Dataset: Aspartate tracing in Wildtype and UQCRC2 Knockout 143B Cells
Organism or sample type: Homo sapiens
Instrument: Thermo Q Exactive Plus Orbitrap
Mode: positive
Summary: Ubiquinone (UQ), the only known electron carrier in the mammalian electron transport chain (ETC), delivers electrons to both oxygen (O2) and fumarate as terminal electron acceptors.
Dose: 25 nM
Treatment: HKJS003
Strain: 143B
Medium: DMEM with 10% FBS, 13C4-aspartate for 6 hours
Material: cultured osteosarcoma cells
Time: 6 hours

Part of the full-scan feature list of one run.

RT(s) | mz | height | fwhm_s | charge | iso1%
283 | 137.046 | 8.4e4 | 20 | - | -
283 | 346.073 | 5.9e4 | 23 | - | -
283 | 260.193 | 4.7e4 | 99 | - | -
283 | 90.018 | 4.6e4 | 9 | - | -
283 | 186.221 | 4.6e4 | 58 | - | -
283 | 202.122 | 4.2e4 | 22 | - | -
284 | 120.076 | 2.1e5 | 12 | - | -
284 | 241.154 | 2.0e5 | 30 | - | -
284 | 353.116 | 1.3e5 | 22 | - | -
284 | 220.226 | 7.9e4 | 26 | - | -
284 | 138.055 | 7.3e4 | 46 | - | -
284 | 107.086 | 6.7e4 | 55 | - | -
285 | 325.153 | 1.6e5 | 13 | - | -
285 | 212.080 | 7.7e4 | 46 | - | -
285 | 222.148 | 6.6e4 | 55 | - | -
285 | 229.154 | 6.1e4 | 14 | - | -
285 | 95.049 | 4.7e4 | 77 | - | -
285 | 212.115 | 4.4e4 | 7 | - | -
285 | 199.185 | 4.3e4 | 19 | - | -
285 | 175.086 | 4.1e4 | 12 | - | -
285 | 121.101 | 3.4e4 | 10 | - | -
287 | 166.092 | 2.6e5 | 14 | - | -
287 | 120.074 | 1.0e5 | 13 | - | -
287 | 163.075 | 9.0e4 | 199 | - | -
287 | 166.074 | 7.9e4 | 13 | - | -
287 | 276.144 | 6.7e4 | 20 | - | -
287 | 175.096 | 5.7e4 | 189 | - | -
287 | 199.175 | 4.5e4 | 16 | - | -
287 | 124.040 | 4.3e4 | 27 | - | -
287 | 267.143 | 4.2e4 | 22 | - | -
288 | 144.081 | 2.4e5 | 16 | - | -
288 | 158.117 | 2.2e5 | 19 | - | -
288 | 213.138 | 2.0e5 | 9 | - | -
288 | 190.107 | 1.9e5 | 167 | - | -
288 | 103.956 | 1.7e5 | 7 | - | -
288 | 101.108 | 1.6e5 | 6 | - | -
288 | 93.070 | 1.4e5 | 17 | - | -
288 | 105.954 | 6.9e4 | 45 | - | -
288 | 304.175 | 6.5e4 | 43 | - | -
288 | 548.295 | 6.3e4 | 13 | - | -
288 | 124.112 | 5.0e4 | 176 | - | -
288 | 214.180 | 4.3e4 | 32 | - | -
288 | 389.079 | 4.3e4 | 7 | - | -
288 | 172.156 | 4.2e4 | 12 | - | -
288 | 104.037 | 4.1e4 | 14 | - | -
290 | 121.078 | 2.0e5 | 16 | - | -
290 | 167.083 | 1.9e5 | 14 | - | -
290 | 536.394 | 1.4e5 | 12 | 1 | 29
290 | 105.070 | 1.2e5 | 26 | - | -
290 | 102.047 | 1.2e5 | 16 | - | -
290 | 168.069 | 9.6e4 | 27 | - | -
290 | 119.090 | 9.1e4 | 86 | - | -
290 | 404.217 | 7.8e4 | 12 | - | -
290 | 150.128 | 6.6e4 | 201 | - | -
290 | 253.216 | 6.5e4 | 130 | - | -
290 | 552.162 | 6.0e4 | 10 | - | -
290 | 261.120 | 6.0e4 | 104 | - | -
290 | 79.055 | 5.9e4 | 16 | - | -
290 | 77.039 | 5.5e4 | 9 | - | -
290 | 734.567 | 5.3e4 | 14 | - | -
290 | 422.183 | 4.4e4 | 7 | - | -
290 | 192.174 | 4.0e4 | 7 | - | -
290 | 399.143 | 4.0e4 | 14 | - | -
290 | 521.326 | 3.8e4 | 16 | - | -
291 | 161.128 | 2.2e5 | 27 | - | -
291 | 190.086 | 1.9e5 | 14 | - | -
291 | 387.084 | 1.1e5 | 14 | - | -
291 | 119.073 | 1.1e5 | 14 | - | -
291 | 212.108 | 8.0e4 | 22 | - | -
291 | 132.065 | 6.4e4 | 58 | - | -
291 | 420.331 | 5.5e4 | 55 | - | -
291 | 447.159 | 4.8e4 | 28 | - | -
291 | 206.154 | 4.2e4 | 12 | - | -
291 | 505.220 | 3.4e4 | 10 | - | -
293 | 409.066 | 1.1e5 | 16 | - | -
293 | 461.138 | 1.1e5 | 57 | - | -
293 | 121.065 | 9.1e4 | 25 | - | -
293 | 126.091 | 8.6e4 | 270 | - | -
293 | 209.068 | 8.5e4 | 23 | - | -
293 | 518.212 | 8.1e4 | 14 | - | -
293 | 148.075 | 7.4e4 | 25 | - | -
293 | 120.093 | 6.2e4 | 13 | - | -
293 | 80.025 | 6.1e4 | 17 | - | -
293 | 732.551 | 5.7e4 | 17 | - | -
293 | 244.063 | 5.4e4 | 14 | - | -
293 | 786.597 | 4.6e4 | 13 | - | -
293 | 229.082 | 4.0e4 | 19 | - | -
294 | 157.170 | 2.5e5 | 43 | - | -
294 | 423.182 | 1.8e5 | 74 | - | -
294 | 166.097 | 9.5e4 | 14 | - | -
294 | 178.086 | 8.9e4 | 30 | - | -
294 | 166.122 | 8.3e4 | 378 | - | -
294 | 188.068 | 6.6e4 | 10 | - | -
294 | 346.089 | 6.1e4 | 20 | - | -
294 | 282.279 | 5.9e4 | 29 | - | -
294 | 120.038 | 5.7e4 | 12 | - | -
294 | 210.112 | 4.6e4 | 61 | - | -
294 | 181.059 | 4.3e4 | 159 | - | -
294 | 147.080 | 3.7e4 | 26 | - | -
294 | 223.096 | 2.8e4 | 13 | - | -
295 | 212.105 | 2.3e5 | 90 | - | -
295 | 172.096 | 9.9e4 | 90 | - | -
295 | 120.089 | 7.7e4 | 25 | - | -
295 | 200.091 | 7.6e4 | 23 | - | -
295 | 216.170 | 5.2e4 | 19 | - | -
295 | 432.279 | 4.9e4 | 41 | - | -
295 | 209.153 | 4.4e4 | 32 | - | -
295 | 212.073 | 4.2e4 | 20 | - | -
295 | 287.080 | 3.8e4 | 22 | - | -
295 | 758.219 | 3.8e4 | 28 | - | -
295 | 249.184 | 3.8e4 | 25 | - | -
295 | 804.486 | 3.4e4 | 16 | - | -
297 | 156.065 | 1.4e5 | 16 | - | -
297 | 365.206 | 1.2e5 | 308 | - | -
297 | 294.154 | 1.0e5 | 25 | - | -
297 | 421.137 | 7.1e4 | 20 | - | -
297 | 216.123 | 6.4e4 | 33 | - | -
297 | 234.185 | 6.1e4 | 138 | - | -
297 | 544.456 | 5.7e4 | 33 | - | -
297 | 137.071 | 4.5e4 | 49 | - | -
297 | 109.065 | 4.1e4 | 23 | - | -
297 | 105.111 | 3.6e4 | 10 | - | -
298 | 114.055 | 9.6e4 | 42 | - | -
298 | 151.112 | 3.7e4 | 19 | - | -
298 | 284.960 | 3.7e4 | 15 | - | -
300 | 345.086 | 2.5e5 | 23 | - | -
300 | 251.070 | 5.1e4 | 45 | - | -
300 | 151.075 | 4.6e4 | 54 | - | -
300 | 152.100 | 3.8e4 | 23 | - | -
300 | 122.071 | 3.6e4 | 19 | - | -
300 | 611.183 | 3.6e4 | 10 | - | -
300 | 214.064 | 3.3e4 | 7 | - | -
301 | 198.185 | 4.8e4 | 52 | - | -
301 | 198.149 | 3.9e4 | 25 | - | -
301 | 393.296 | 3.8e4 | 19 | - | -
301 | 199.096 | 3.5e4 | 45 | - | -
301 | 116.962 | 3.5e4 | 28 | - | -
303 | 171.143 | 5.4e4 | 17 | - | -
303 | 127.073 | 4.2e4 | 7 | - | -
303 | 251.185 | 3.9e4 | 15 | - | -
303 | 235.205 | 3.7e4 | 36 | - | -
303 | 185.117 | 3.2e4 | 15 | - | -
303 | 265.216 | 2.8e4 | 10 | - | -
304 | 139.098 | 1.7e5 | 15 | - | -
304 | 227.139 | 5.5e4 | 38 | - | -
304 | 212.033 | 4.4e4 | 12 | - | -
304 | 231.133 | 3.5e4 | 35 | - | -
304 | 129.066 | 3.4e4 | 10 | - | -
306 | 141.066 | 2.4e5 | 19 | - | -
306 | 262.164 | 1.2e5 | 17 | - | -
306 | 208.064 | 9.3e4 | 19 | - | -
306 | 128.953 | 5.6e4 | 10 | - | -
306 | 125.038 | 4.9e4 | 16 | - | -
306 | 139.112 | 4.8e4 | 61 | - | -
306 | 324.216 | 4.6e4 | 15 | - | -
306 | 73.029 | 3.5e4 | 33 | - | -
306 | 290.134 | 3.0e4 | 10 | - | -
307 | 144.065 | 1.0e5 | 32 | - | -
307 | 120.102 | 9.5e4 | 35 | - | -
307 | 119.090 | 8.8e4 | 28 | - | -
307 | 126.066 | 6.5e4 | 36 | - | -
307 | 168.123 | 5.3e4 | 12 | - | -
307 | 151.086 | 3.5e4 | 16 | - | -
307 | 364.226 | 2.5e4 | 9 | - | -
309 | 684.201 | 3.3e4 | 23 | - | -
309 | 241.216 | 2.4e4 | 17 | - | -
310 | 88.073 | 5.5e4 | 77 | - | -
310 | 206.138 | 5.4e4 | 46 | - | -
310 | 216.207 | 5.3e4 | 39 | - | -
310 | 391.283 | 4.1e4 | 30 | - | -
310 | 192.174 | 2.6e4 | 12 | - | -
311 | 171.100 | 8.8e4 | 206 | - | -
311 | 162.091 | 2.8e4 | 12 | - | -
311 | 270.242 | 2.8e4 | 12 | - | -
311 | 125.096 | 2.7e4 | 15 | - | -
311 | 354.035 | 2.7e4 | 13 | - | -
313 | 148.097 | 1.1e5 | 25 | - | -
313 | 786.598 | 5.0e4 | 39 | - | -
313 | 402.321 | 4.6e4 | 16 | - | -
313 | 267.195 | 4.4e4 | 39 | - | -
313 | 89.073 | 4.0e4 | 30 | - | -
313 | 177.091 | 2.8e4 | 16 | - | -
314 | 203.102 | 1.8e5 | 20 | - | -
314 | 732.551 | 5.5e4 | 16 | - | -
314 | 90.018 | 3.8e4 | 16 | - | -
314 | 153.102 | 3.4e4 | 20 | - | -
316 | 94.065 | 8.4e4 | 22 | - | -
316 | 140.070 | 7.6e4 | 20 | - | -
316 | 168.102 | 5.5e4 | 180 | - | -
316 | 212.075 | 3.5e4 | 6 | - | -
316 | 227.154 | 3.2e4 | 13 | - | -
316 | 170.165 | 3.1e4 | 7 | - | -
317 | 186.076 | 1.3e5 | 22 | - | -
317 | 132.089 | 1.1e5 | 48 | - | -
317 | 192.065 | 1.1e5 | 15 | - | -
317 | 136.076 | 6.2e4 | 28 | - | -
317 | 505.220 | 5.9e4 | 16 | - | -
317 | 260.124 | 5.9e4 | 13 | - | -
317 | 185.082 | 4.0e4 | 19 | - | -
317 | 122.096 | 3.9e4 | 22 | - | -
